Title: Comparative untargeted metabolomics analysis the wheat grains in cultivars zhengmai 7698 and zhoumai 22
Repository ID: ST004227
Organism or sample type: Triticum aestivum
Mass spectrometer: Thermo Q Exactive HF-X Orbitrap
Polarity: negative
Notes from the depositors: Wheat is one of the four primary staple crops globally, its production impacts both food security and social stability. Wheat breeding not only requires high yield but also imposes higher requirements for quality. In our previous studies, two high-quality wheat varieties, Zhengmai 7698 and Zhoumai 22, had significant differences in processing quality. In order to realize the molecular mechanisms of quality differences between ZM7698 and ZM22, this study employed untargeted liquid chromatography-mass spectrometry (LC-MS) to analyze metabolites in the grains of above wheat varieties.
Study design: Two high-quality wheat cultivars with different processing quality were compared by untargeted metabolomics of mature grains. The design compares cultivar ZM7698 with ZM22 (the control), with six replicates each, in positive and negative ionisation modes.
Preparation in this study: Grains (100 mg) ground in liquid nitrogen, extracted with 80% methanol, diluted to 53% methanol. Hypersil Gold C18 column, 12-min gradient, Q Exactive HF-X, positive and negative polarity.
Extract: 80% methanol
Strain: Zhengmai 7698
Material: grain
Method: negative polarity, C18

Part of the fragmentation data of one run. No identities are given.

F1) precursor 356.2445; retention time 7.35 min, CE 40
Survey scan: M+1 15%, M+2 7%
Strong: [300.9831 288.0841 213.7502]
Weak: [288.2316 192.9360 159.1441 159.1296 109.9617 87.8880]

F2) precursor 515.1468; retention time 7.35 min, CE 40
Strong: [242.9434 174.9554 146.9602]
Weak: [311.1847 310.9309 243.1998 112.9845]

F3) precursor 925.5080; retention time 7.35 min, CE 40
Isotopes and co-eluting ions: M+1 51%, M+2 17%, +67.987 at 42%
Strong: [710.0594 301.0006]
Weak: [877.6844 409.7961 242.9827 150.1689 81.0988]

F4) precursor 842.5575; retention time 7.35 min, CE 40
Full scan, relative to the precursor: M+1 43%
Strong: [300.9969 214.2255 214.1994]
Weak: [431.4060 266.0647 214.8636]

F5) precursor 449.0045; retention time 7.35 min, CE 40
Strong: [449.0020 430.3091 428.9968 408.9988 388.9942 381.2282 300.9829 244.9482 174.9565 152.9967 148.9652 112.9853 112.1410 78.9584]
Weak: [305.9462 240.9944 176.9617 93.9016 85.9104 74.0089]

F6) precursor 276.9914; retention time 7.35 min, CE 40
Strong: [276.9953 256.9880 233.1578 228.9926 216.9927 205.1596 192.9908 134.0363 127.1139 121.0294]
Weak: [231.1828 212.9974 188.9993 144.9900 140.9957 132.1058 65.0613 60.9036]

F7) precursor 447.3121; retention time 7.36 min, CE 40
Strong: [242.9436 174.9555 146.9603]
Weak: [447.3108 429.2985 311.1855 310.9311 300.9929 243.1965 225.0103 215.1676 118.9650 112.9845]

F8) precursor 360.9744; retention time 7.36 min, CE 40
Strong: [340.9942 321.0001 300.9957 293.1747 280.9866 216.0184 215.9925 157.0112 89.0233]
Weak: [340.9471 334.2196 290.9901 252.9922 133.9743 112.9855 96.9598 79.9564]

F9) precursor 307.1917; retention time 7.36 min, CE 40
Strong: [102.9557]
Weak: [307.1923 300.9988 286.9994 266.9854 247.0025 240.9919 238.9343 226.9940 218.9897 170.9441 112.9846]

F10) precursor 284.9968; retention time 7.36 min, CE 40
Strong: [284.9977 264.9883 244.9869 216.9887 216.9458 214.8300 178.9928 148.9562 120.9614 78.9584]
Weak: [268.9448 267.2007 225.0004 214.8551]

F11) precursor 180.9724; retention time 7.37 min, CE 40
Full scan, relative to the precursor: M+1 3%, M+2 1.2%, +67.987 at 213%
Strong: [112.9846]

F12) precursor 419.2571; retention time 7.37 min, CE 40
Strong: [419.2573 378.9926 283.2644 152.9968]
Weak: [407.6505 398.9992 386.8517 338.9922 301.0137 300.9745 283.1550 261.8417 245.1109 215.1676]

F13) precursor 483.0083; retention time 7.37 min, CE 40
Strong: [483.0107 475.1433 462.9958 443.0124 301.0054 282.1133 278.9181 257.2149 253.9793 214.0257 213.9987 213.9574 213.9164 213.8797 213.8428 131.9411]

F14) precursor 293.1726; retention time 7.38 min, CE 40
Strong: [275.2073 252.9940 225.1855 209.1576 157.0112 96.9589 89.0233 79.9570]
Weak: [277.1440 275.1732 272.9985 265.1810 245.1546 243.1397 236.1055 221.1549 178.9930 116.9259 112.9857 65.0912]

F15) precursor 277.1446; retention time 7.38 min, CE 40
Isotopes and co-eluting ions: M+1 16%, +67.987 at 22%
Strong: [277.1476 256.9877 236.9985 233.1559 228.9913 216.9917 209.0048 205.1624 192.9910 188.9983 140.9959 134.0379 127.1129 121.0300]
Weak: [190.9947]

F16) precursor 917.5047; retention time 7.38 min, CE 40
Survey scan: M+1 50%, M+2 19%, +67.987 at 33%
Strong: [301.0048 215.4515 215.4255]
Weak: [837.5657 711.7537 210.2917 150.5057 135.7151 130.2339]

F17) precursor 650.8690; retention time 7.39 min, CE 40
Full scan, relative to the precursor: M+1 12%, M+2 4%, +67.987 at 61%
Strong: [300.9910 216.7413 174.9580 62.3823]
Weak: [489.1711 186.4008 106.6973 106.2894 83.7259 68.2832 55.6468 50.2457]

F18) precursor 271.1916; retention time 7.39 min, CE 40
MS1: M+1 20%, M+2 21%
Strong: [253.1809 250.9966 230.9888 209.1910 204.9921 202.9941]
Weak: [223.0021 204.9724 203.8909 190.9938 186.9665 178.1184 159.1273 154.9937 143.8312 111.0266]

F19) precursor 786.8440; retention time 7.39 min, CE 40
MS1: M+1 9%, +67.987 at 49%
Strong: [300.9735 214.0733 214.0474]
Weak: [430.7361 123.0429 97.9129]

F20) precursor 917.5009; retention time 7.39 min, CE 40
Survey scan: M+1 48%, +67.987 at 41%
Strong: [300.9984 216.2703]
Weak: [604.4070 332.6615 297.1061 279.0844 99.9014]

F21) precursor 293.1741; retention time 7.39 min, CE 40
Strong: [275.2029 272.9988 252.9927 225.1890 215.0553 209.1545 157.0109 96.9590 89.0231 79.9568]
Weak: [245.1550 244.9845 221.1566 216.9900 178.9944 130.9921 112.9855 51.9280]

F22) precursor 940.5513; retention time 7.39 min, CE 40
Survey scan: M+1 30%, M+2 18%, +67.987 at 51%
Strong: [926.7350 690.0925 634.4056 565.2848 317.0977 300.9743]

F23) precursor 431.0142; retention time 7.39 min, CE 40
Strong: [410.9942 398.0966 390.9863 370.9976 300.9910 295.2321 226.9673 158.9776 130.9828]
Weak: [326.9886 282.9973 195.1446 152.9961 121.8591 71.1012]

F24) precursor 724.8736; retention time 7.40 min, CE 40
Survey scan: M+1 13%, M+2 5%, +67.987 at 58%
Strong: [392.2369 300.9995 112.9850 67.9623]

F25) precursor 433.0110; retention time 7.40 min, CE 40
Strong: [387.2568 365.2710 347.2637 300.9816 215.8629]
Weak: [412.9918 392.9877 352.9901 326.9891 315.1600 301.0127 284.9759 228.9643 152.9962 134.1719]

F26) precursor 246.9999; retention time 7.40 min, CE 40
Strong: [247.0009 226.9937 216.2041 206.9865 199.0002 178.9918 178.9476 150.9536 140.9952 110.9748]
Weak: [207.0089 193.1446 183.0136 178.9652 130.9923 122.9587 103.0066 71.0704]

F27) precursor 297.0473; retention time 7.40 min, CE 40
Strong: [297.0481 276.9940 264.9886 256.9877 248.9988 228.9881 228.9666 183.0143 160.9755 149.0084 140.9962 132.9809 92.9274]
Weak: [283.8554 281.2513 236.9999 215.7780 116.9863 102.9570 53.0294]

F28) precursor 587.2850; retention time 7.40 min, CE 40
Strong: [587.2851 271.2287 241.0132 214.9730 214.9463 152.9955 110.9754 78.9586]
Weak: [506.6715 301.0069 231.9657 178.9643 178.9486 170.9309 153.8132 152.8277 150.9544 112.9858 56.9473]

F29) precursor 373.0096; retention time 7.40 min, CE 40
Strong: [357.0139 352.9968 332.9985 327.1530 312.9949 304.9133 266.9906 248.9979 228.9907 215.0279 214.9915 208.9785 174.9556 146.9600]
Weak: [358.9930 300.9980 296.2231 292.9877 264.9934 236.9491 210.1984 207.9769 157.9382 121.9369]

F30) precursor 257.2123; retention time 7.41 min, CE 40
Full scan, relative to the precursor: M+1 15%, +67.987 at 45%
Strong: [257.2122 214.9015]
Weak: [237.0000 228.9908 216.9921 209.0044 190.9937 188.9982 165.7985 161.0026 159.0221 140.9960 92.9951]

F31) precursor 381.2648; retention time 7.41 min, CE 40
Strong: [381.2690 360.9954 340.9908 335.2257 313.2382 300.9840 199.1339 176.9612 174.9577]
Weak: [352.7279 320.9972 295.1957 290.9854 280.9884 201.1157 163.1131 158.9902 146.9609 135.1186 96.9597 86.8950]

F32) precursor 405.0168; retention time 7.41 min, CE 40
Strong: [384.9995 364.9904 300.9879 268.9587 260.9999 240.9926 132.9793 80.8842]

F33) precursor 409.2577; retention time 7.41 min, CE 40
Strong: [388.9972 368.9840 349.0049 341.2754 340.9877 300.9942 297.2852 281.2510 232.9639 152.9965]

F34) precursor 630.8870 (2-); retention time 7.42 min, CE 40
Strong: [301.0072 213.4540 213.4279]
Weak: [899.1383 404.8686 313.7404 300.9653 247.5231 173.3923 164.3629 163.4994 161.5262 152.9943 102.6269 99.0044 98.9965 97.2001]

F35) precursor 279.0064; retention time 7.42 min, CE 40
Strong: [259.0025 251.7209 238.9933 231.0091 218.9884 210.9996 190.9940 186.1765 148.9572 68.9950]

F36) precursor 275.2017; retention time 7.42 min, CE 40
Strong: [254.9914 243.0944 235.0029 217.2700 214.9958 206.9889 206.8994 178.9955 158.9906 140.9958 92.9957 59.0127]

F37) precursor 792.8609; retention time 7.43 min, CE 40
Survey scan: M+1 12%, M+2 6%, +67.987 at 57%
Strong: [779.7067 710.5496 710.4324 300.9901]
Weak: [385.3601 292.8418 219.9277 172.1682 135.9409 116.9392 95.9281 67.0006]

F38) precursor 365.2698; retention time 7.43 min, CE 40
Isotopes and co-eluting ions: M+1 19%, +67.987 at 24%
Strong: [365.2698 347.2594 301.0034 215.0584 160.9771]
Weak: [344.9936 324.9926 303.2700 266.9886 264.9917 228.9661 132.9813 76.9027]

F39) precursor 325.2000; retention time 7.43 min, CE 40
Strong: [304.9895 300.9879 284.9998 264.9915 257.2123 216.2417 183.0140 83.0498]
Weak: [279.1987 257.1810 256.9865 216.2164 180.9237 78.9583]

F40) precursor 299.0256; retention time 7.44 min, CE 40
Strong: [299.0299 282.9948 278.9906 266.9658 259.0032 250.9949 238.9956 218.9898 215.2025 150.9895]
Weak: [253.2175 235.0045 232.9857 190.9942 188.1945 185.1651 152.9692 137.0256 116.9952 94.9245]

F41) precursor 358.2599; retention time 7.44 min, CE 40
Strong: [353.3906 300.9895 290.9919 215.2121 215.1718 147.0616 137.0323 76.0829]

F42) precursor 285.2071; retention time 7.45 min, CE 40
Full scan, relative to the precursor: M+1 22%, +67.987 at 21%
Strong: [285.2074 264.9945 244.9881 219.7850 216.9892 148.9563 120.9615 78.9588]
Weak: [268.9458 267.1998 265.9522 236.9981 225.0000 223.2078 216.9466 214.9959 178.9945 178.9780 155.1893 155.1450 77.0361]

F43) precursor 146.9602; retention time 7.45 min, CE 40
Strong: [130.6072 118.9664 107.5887 62.4226 61.8177]

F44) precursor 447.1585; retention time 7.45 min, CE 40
Strong: [242.9434 174.9554 146.9602]
Weak: [311.1855 310.9311 300.9712 243.1966 225.0072 118.9653 112.9847]

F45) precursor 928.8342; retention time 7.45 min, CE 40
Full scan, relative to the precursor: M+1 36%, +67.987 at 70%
Strong: [301.0038 214.1907 214.1648]
Weak: [518.3759 424.0483 161.9592 158.9509 111.0544 99.9931]

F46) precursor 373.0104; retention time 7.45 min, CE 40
Strong: [357.0143 352.9897 332.9958 327.1496 325.1372 304.9131 225.0068 215.0210 214.9784 208.9761 174.9554 146.9602 91.0219]
Weak: [358.9977 312.9922 305.1756 301.0034 300.9649 297.1424 266.9885 264.9907 228.9913 167.8102 162.9481]

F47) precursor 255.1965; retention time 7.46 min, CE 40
Strong: [235.0027 214.9929 214.0748 214.0483 206.9889 194.9883 187.0022 186.9408 166.9941 92.9952 78.9585]
Weak: [196.8156 178.9933 170.9882 140.9958 121.9670]

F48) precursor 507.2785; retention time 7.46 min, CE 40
Strong: [507.2780 284.9784 216.2079 96.9589]
Weak: [460.8573 427.0048 300.9983 279.2351 274.3118 216.1833 166.9252 147.8638 107.9534 79.9570]

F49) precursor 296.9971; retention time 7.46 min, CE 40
Strong: [296.9955 276.9941 264.9885 256.9875 248.9980 229.1828 228.9919 190.9922 160.9750 149.0100 132.9803 92.9274]
Weak: [281.0189 275.9857 169.9606 159.0412 116.9946 102.9565 75.0622 68.9395]

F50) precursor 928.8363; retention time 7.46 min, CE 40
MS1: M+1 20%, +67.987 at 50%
Strong: [921.8309 518.0492 301.0197 300.9835 249.2852 193.9840 193.1850 142.9633]

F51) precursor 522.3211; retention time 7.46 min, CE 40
Strong: [522.3185 297.2439 249.9644 248.9634 183.1383 113.9891 112.9845 78.9587]
Weak: [317.9522 300.9865 287.2675 246.0514 224.0723 186.0751 181.9774 180.9745 125.1455]
